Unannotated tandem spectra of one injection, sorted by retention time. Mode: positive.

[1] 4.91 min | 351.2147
99.047 8
111.900 8
133.092 8
141.013 3
141.072 7
152.105 10
171.104 9
181.123 12
191.077 9
195.097 5
205.152 9
217.051 5
223.098 10
250.209 5
255.118 4
255.150 11
259.067 7
259.171 8
264.137 9
267.058 8
297.210 8
323.114 8
333.298 4
335.193 5
349.119 7
349.196 22
349.246 6
351.211 100

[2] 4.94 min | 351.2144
151.033 9
155.106 6
165.081 6
174.985 5
179.104 5
181.082 5
191.103 6
205.076 5
223.186 3
245.118 6
247.086 6
249.153 4
262.238 5
275.081 7
275.201 2
287.119 5
292.189 4
296.232 4
333.283 5
334.219 4
336.226 4
349.145 12
349.179 19
349.201 23
349.259 5
351.211 100

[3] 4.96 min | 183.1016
108.943 56
119.099 17
131.975 52
165.082 93
165.097 72
177.985 100
178.922 56

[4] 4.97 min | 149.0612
105.030 12
131.975 3
149.059 100

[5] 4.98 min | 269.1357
137.099 9
139.005 10
155.109 16
161.131 13
169.116 6
171.066 9
178.054 8
181.085 8
195.133 8
209.120 8
211.188 13
213.124 8
223.168 8
227.031 13
230.220 9
233.187 20
247.262 10
249.142 11
251.171 17
251.276 2
267.163 8
267.195 5
267.223 9
269.139 100

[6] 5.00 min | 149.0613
105.036 16
149.062 100

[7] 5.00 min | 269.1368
97.106 88
123.040 63
149.106 90
169.161 65
181.035 74
211.165 65
211.186 81
229.215 100
233.183 47
249.218 68
251.194 59
256.064 84
259.090 46
263.049 62
267.119 57

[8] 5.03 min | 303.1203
105.012 15
135.106 11
139.157 9
141.092 6
145.041 6
153.002 2
155.104 16
155.130 9
163.086 10
179.145 15
183.002 6
199.177 9
205.083 7
215.017 10
215.060 12
235.162 8
239.071 8
241.219 12
249.225 19
271.107 7
285.214 7
301.088 7
301.122 7
301.183 18
303.121 100

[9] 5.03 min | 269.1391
86.027 5
135.116 6
142.139 2
143.102 4
149.058 8
151.820 4
164.056 8
175.146 6
181.115 4
215.091 9
233.069 3
245.037 5
245.124 6
249.007 4
251.197 5
252.206 6
265.067 4
267.123 4
269.138 100

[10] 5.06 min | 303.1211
95.052 5
124.078 11
159.099 20
172.129 10
176.165 14
183.135 10
188.071 9
198.156 8
211.040 5
223.078 8
227.032 6
249.178 6
251.122 12
251.210 11
261.187 7
267.132 7
267.158 10
283.234 8
285.233 8
303.120 100

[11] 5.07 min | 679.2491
335.212 4
337.103 53
338.115 9
339.115 4
365.038 4
365.136 100
366.138 22
369.103 6

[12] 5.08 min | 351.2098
89.060 29
105.033 35
145.090 17
148.053 15
149.058 16
153.096 27
159.096 24
165.088 23
171.117 19
181.072 21
209.083 19
216.001 32
218.126 17
223.130 23
249.148 18
251.163 18
275.059 18
275.096 15
275.174 11
287.157 15
291.170 17
299.196 17
307.187 24
315.176 31
329.064 23
333.127 13
349.197 100
349.286 19

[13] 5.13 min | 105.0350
104.924 18
105.018 31
105.037 100
105.062 19

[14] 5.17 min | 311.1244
97.057 10
99.042 14
107.086 16
113.094 10
123.085 12
123.116 15
125.096 9
142.917 8
159.122 7
166.082 16
179.102 11
181.164 9
188.074 7
193.088 9
207.132 7
230.044 10
245.998 8
247.207 12
248.209 14
277.211 13
291.198 22
292.204 15
292.233 10
293.249 9
295.234 21
309.177 10
309.307 12
311.123 100

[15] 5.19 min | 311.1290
99.044 9
105.033 10
142.941 12
169.174 7
183.138 12
185.119 7
189.108 8
192.116 7
215.083 9
223.148 10
233.055 9
247.092 7
247.187 9
263.204 7
277.176 8
277.227 10
283.019 9
291.152 8
291.191 7
292.182 10
293.171 8
294.169 7
295.094 11
295.232 61
309.056 6
309.211 13
309.270 8
311.130 100

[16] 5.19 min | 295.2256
79.051 38
111.062 28
120.076 36
133.109 49
151.076 38
162.101 34
167.148 24
175.066 24
187.158 34
196.116 39
209.154 24
210.121 31
211.116 28
217.101 35
237.230 35
248.199 24
249.060 27
257.192 32
261.216 28
273.082 24
277.186 30
277.217 81
278.209 36
279.240 100
285.051 31
288.097 34
293.215 30
293.254 26

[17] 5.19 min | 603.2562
125.097 7
171.103 33
189.119 18
227.130 58
228.131 15
245.132 13
261.113 25
291.139 5
305.183 6
337.112 5
365.138 73
366.140 23
367.143 8
379.214 6
397.223 49
398.224 6
415.175 15
415.231 100
416.154 6
416.244 17
549.293 5
567.308 24
568.288 8
568.335 8
585.335 26
586.292 8
586.337 22
601.334 6

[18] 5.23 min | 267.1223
111.122 14
125.089 7
167.075 7
182.967 3
192.086 7
233.157 9
233.202 7
250.053 5
250.249 4
251.197 7
263.065 10
265.138 5
265.169 7
265.193 7
265.219 8
267.123 100

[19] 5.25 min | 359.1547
105.033 12
106.034 6
119.089 5
121.035 5
133.081 5
152.113 5
163.077 98
164.082 15
171.105 9
179.025 5
179.072 100
180.074 7
181.118 5
189.117 6
214.146 4
227.129 8
305.196 9
315.160 5
342.232 5
357.202 13

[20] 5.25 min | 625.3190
189.091 12
211.085 15
225.080 13
227.122 20
241.185 14
246.136 14
265.146 12
269.934 12
285.211 12
295.233 11
310.007 13
311.132 33
335.226 16
336.218 12
337.062 13
337.084 12
337.117 26
337.239 18
364.045 14
365.138 24
381.114 13
381.137 16
399.191 11
621.932 12
622.015 17
622.312 14
623.241 15
625.312 100

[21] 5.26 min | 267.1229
97.066 14
111.088 20
167.104 17
189.061 10
191.108 14
215.013 8
249.117 24
251.200 12
261.137 10
265.183 9
265.211 14
267.123 100

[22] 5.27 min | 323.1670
125.063 21
143.109 15
151.055 15
161.085 13
167.086 22
176.089 64
177.066 12
177.099 27
189.075 13
191.182 15
193.074 22
193.127 13
203.083 18
203.111 12
227.120 16
243.104 27
259.110 13
259.150 14
259.170 29
265.259 17
277.034 18
279.147 13
290.127 16
295.128 13
296.171 17
305.202 20
321.111 100
321.199 75

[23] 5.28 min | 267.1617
141.117 84
150.061 54
211.062 98
225.106 100
227.070 32
248.227 98
249.131 22
249.237 88
250.147 84
251.207 88
256.066 92

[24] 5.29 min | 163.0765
105.033 34
163.077 100

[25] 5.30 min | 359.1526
97.103 9
105.035 19
105.078 6
121.032 18
125.088 6
147.120 10
163.035 11
163.078 100
164.078 12
172.117 6
179.070 95
179.197 6
180.071 32
190.994 6
199.134 9
223.132 7
233.072 7
243.065 6
261.103 11
279.219 8
311.181 6
342.227 7
343.208 6
343.262 6
357.146 6
357.199 8
357.229 8
357.299 7

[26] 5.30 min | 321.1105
95.078 100
125.096 16
171.063 48
189.093 28
205.121 45
209.108 45
227.053 57
230.187 57
249.128 51
254.279 46
268.171 65
287.172 27
287.265 46
292.237 36
301.186 38
304.132 47
305.223 38
317.163 38
319.145 65
319.179 81
319.225 33
319.266 44
319.308 74

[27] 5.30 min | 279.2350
95.086 57
106.070 62
107.073 69
135.117 82
135.926 19
137.066 62
139.046 78
161.136 78
175.107 41
180.144 96
181.120 95
198.138 78
199.086 81
209.028 69
209.128 69
211.946 80
214.032 100
225.165 43
232.182 69
233.137 84
243.191 92
250.195 88
251.069 43
261.214 91
263.232 39
277.125 22
277.164 32

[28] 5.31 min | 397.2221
101.062 12
135.047 21
153.095 14
183.187 18
185.060 13
197.105 20
215.018 14
224.131 15
239.118 16
246.081 12
253.116 14
261.121 21
265.149 14
292.208 15
323.183 13
335.683 14
337.105 14
337.214 17
338.114 26
341.181 20
359.068 13
378.270 17
380.298 12
382.236 13
395.148 53
395.175 29
395.261 32
397.220 100

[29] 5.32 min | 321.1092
175.075 14
201.147 12
203.077 13
205.130 12
209.155 4
213.081 23
215.015 16
243.096 16
248.164 10
257.097 12
272.026 15
275.184 8
281.105 8
301.284 11
303.174 11
319.196 30
319.235 20
319.303 13
321.114 100

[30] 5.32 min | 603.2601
135.079 6
161.092 6
163.071 7
170.130 6
172.082 6
177.083 7
261.109 48
262.117 6
318.303 6
337.101 12
338.097 7
361.149 6
363.108 13
365.035 8
365.135 100
365.197 7
365.231 9
366.073 7
366.136 16
370.198 8
388.252 6
397.278 6
411.075 8
425.325 8
445.252 6
559.212 6
583.299 6
601.377 9

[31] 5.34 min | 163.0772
105.035 78
118.069 9
163.074 100

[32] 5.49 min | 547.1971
233.077 10
337.105 100
338.108 20
339.113 4

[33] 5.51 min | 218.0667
104.994 19
105.029 93
105.077 8
106.037 31
160.967 12
160.987 15
178.988 21
179.009 15
197.014 64
198.013 10
214.993 16
215.026 100
215.998 21

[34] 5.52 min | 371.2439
81.069 28
83.087 70
91.056 36
97.092 36
107.089 44
125.096 100
126.104 34
127.112 62
128.111 61
149.060 40
171.096 57
172.024 46
179.065 36
181.086 35
189.118 73
190.111 30
203.177 31
215.138 47
217.089 35
217.139 28
227.127 67
233.225 38
263.021 31
302.094 39
327.148 30
351.284 32
353.282 31
369.220 61

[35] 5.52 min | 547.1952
233.081 14
337.105 100
338.109 20
339.108 4
545.167 4

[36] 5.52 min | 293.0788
107.055 3
139.091 2
149.044 3
149.060 4
151.107 1
165.091 2
171.119 3
175.145 2
194.943 1
223.132 4
247.090 2
248.099 3
251.015 2
253.213 2
257.150 2
263.085 4
268.090 2
277.207 2
291.106 2
291.192 4
293.080 100

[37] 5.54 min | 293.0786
91.057 5
124.053 5
135.117 4
137.091 5
149.060 7
153.116 5
166.133 7
173.136 4
179.142 6
183.027 5
209.114 4
215.152 8
220.196 6
225.097 5
229.064 5
238.170 5
275.149 3
275.192 4
291.061 4
291.186 4
291.280 3
293.079 100

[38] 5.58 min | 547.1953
233.074 10
337.051 8
337.106 100
338.106 22
339.117 4

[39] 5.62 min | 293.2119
95.049 56
97.057 66
121.111 79
135.113 89
139.074 53
149.090 27
151.100 42
151.123 100
152.124 87
160.992 55
167.103 61
169.077 30
173.096 44
177.110 65
191.139 56
223.104 51
223.133 52
230.193 41
237.199 35
251.134 81
251.160 42
253.117 56
253.139 30
259.178 30
275.172 51
275.205 77
276.200 41
291.191 63

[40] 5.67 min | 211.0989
91.055 8
100.045 7
105.014 14
105.036 31
135.101 6
149.061 100
150.062 16
151.080 5
183.916 5
211.098 18

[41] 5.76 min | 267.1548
81.073 11
107.090 16
109.103 15
137.122 11
165.095 4
175.138 8
205.186 9
249.156 12
267.156 100

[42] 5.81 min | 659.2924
289.123 5
337.099 12
345.183 100
346.182 14

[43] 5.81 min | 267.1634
98.985 100
143.080 17
155.042 17
200.090 22
205.199 21
209.113 14
211.109 34
213.026 22
220.088 12
231.147 28
231.209 19
251.191 20
265.198 16

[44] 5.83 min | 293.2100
121.070 9
125.060 11
125.085 8
131.072 7
137.119 7
146.093 5
151.108 10
164.046 7
179.134 9
184.148 11
213.160 7
229.162 7
231.146 6
235.169 8
241.193 7
247.200 7
275.186 6
276.207 11
277.173 5
277.214 4
278.315 2
289.111 3
291.199 25
291.248 3
293.208 100

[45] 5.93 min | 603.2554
261.109 100
262.114 17
365.135 91
366.141 29
367.139 6

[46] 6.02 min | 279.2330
83.089 14
95.085 22
99.082 16
109.100 13
111.119 25
119.082 13
135.117 12
137.135 31
151.113 12
151.151 18
159.086 16
161.135 16
167.113 27
177.108 14
177.128 12
179.149 31
188.132 13
193.163 14
215.141 13
240.199 12
244.213 17
245.231 19
253.947 13
261.139 14
261.213 12
263.212 14
263.240 29
279.236 100

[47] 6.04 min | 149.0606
105.034 15
149.059 100

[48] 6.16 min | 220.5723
105.006 20
105.035 31
163.075 100
164.081 13
171.015 9
179.001 12
197.010 6
209.020 15
215.029 12

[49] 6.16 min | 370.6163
91.052 6
100.071 5
105.035 54
135.066 6
163.044 13
163.074 100
164.086 15
187.140 5
263.000 6
279.239 4
290.231 5
293.032 7
311.057 6
312.071 8
353.271 9
368.135 16
368.160 10

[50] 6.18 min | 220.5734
105.036 100
107.040 17
111.119 16
160.969 11
161.138 13
163.070 52
164.957 21
167.106 14
197.021 5
200.985 10
212.986 17
218.069 20

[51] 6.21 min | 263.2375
83.087 14
93.068 13
95.088 13
99.079 13
105.073 8
107.091 15
109.103 25
121.093 9
136.125 14
149.137 11
151.069 5
151.120 17
151.148 15
165.164 8
175.150 12
189.156 9
205.161 32
220.202 13
227.085 15
245.224 100
246.232 14
261.093 21
261.119 12

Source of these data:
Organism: Homo sapiens
Mass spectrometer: maXis
Study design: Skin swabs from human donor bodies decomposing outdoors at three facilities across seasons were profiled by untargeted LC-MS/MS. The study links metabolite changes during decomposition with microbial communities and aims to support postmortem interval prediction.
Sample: material: skin swab; treatment: decomposition of donor body outdoors; method: reverse phase C18, positive ESI, maXis II; extract: 80% methanol; clinical group: deceased
Data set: Postmortem interval prediction using metabolomics - Skin samples during decomposition
Repository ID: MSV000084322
